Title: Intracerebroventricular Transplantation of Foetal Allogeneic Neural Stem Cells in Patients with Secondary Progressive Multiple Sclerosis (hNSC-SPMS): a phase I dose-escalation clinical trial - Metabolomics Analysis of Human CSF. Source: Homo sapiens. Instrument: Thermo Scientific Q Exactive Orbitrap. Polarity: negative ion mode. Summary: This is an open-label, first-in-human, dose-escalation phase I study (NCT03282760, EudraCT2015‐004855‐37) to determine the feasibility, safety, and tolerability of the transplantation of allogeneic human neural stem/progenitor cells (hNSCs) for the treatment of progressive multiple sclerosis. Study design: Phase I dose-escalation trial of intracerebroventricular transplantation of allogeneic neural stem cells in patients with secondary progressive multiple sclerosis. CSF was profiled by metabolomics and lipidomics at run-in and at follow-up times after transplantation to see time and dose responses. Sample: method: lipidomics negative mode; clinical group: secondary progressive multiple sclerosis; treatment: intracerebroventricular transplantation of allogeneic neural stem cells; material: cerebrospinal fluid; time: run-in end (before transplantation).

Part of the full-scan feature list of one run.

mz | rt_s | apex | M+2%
1266.231 | 182 | 4.4e4 | -
306.961 | 182 | 4.1e4 | -
711.165 | 182 | 4.1e4 | -
520.850 | 182 | 3.3e4 | -
286.166 | 182 | 3.3e4 | -
524.330 | 182 | 3.1e4 | -
541.090 | 182 | 2.8e4 | -
238.673 | 182 | 2.3e4 | -
274.972 | 182 | 9.2e4 | -
397.332 | 182 | 8.3e4 | -
389.095 | 182 | 8.0e4 | -
168.036 | 182 | 5.4e4 | -
414.997 | 182 | 4.6e4 | -
735.065 | 182 | 3.9e4 | -
317.019 | 182 | 3.7e4 | -
211.063 | 182 | 3.4e4 | -
715.180 | 182 | 3.0e4 | -
207.087 | 182 | 2.9e4 | -
193.035 | 182 | 2.8e4 | -
223.120 | 182 | 2.7e4 | -
283.086 | 183 | 6.4e4 | -
832.084 | 183 | 5.1e4 | -
807.103 | 183 | 4.6e4 | -
773.115 | 183 | 3.5e4 | -
688.115 | 183 | 3.5e4 | -
171.113 | 183 | 3.0e4 | -
157.061 | 183 | 2.7e4 | -
148.818 | 183 | 2.4e4 | -
228.124 | 183 | 2.4e4 | -
1345.208 | 183 | 9.9e4 | -
717.104 | 183 | 7.6e4 | 40
226.029 | 183 | 7.5e4 | -
1344.208 | 183 | 7.0e4 | -
756.134 | 183 | 6.6e4 | -
1208.250 | 183 | 5.7e4 | -
753.103 | 183 | 4.8e4 | -
738.092 | 183 | 4.6e4 | -
739.089 | 183 | 3.5e4 | -
236.140 | 183 | 2.3e4 | -
158.971 | 183 | 2.1e4 | -
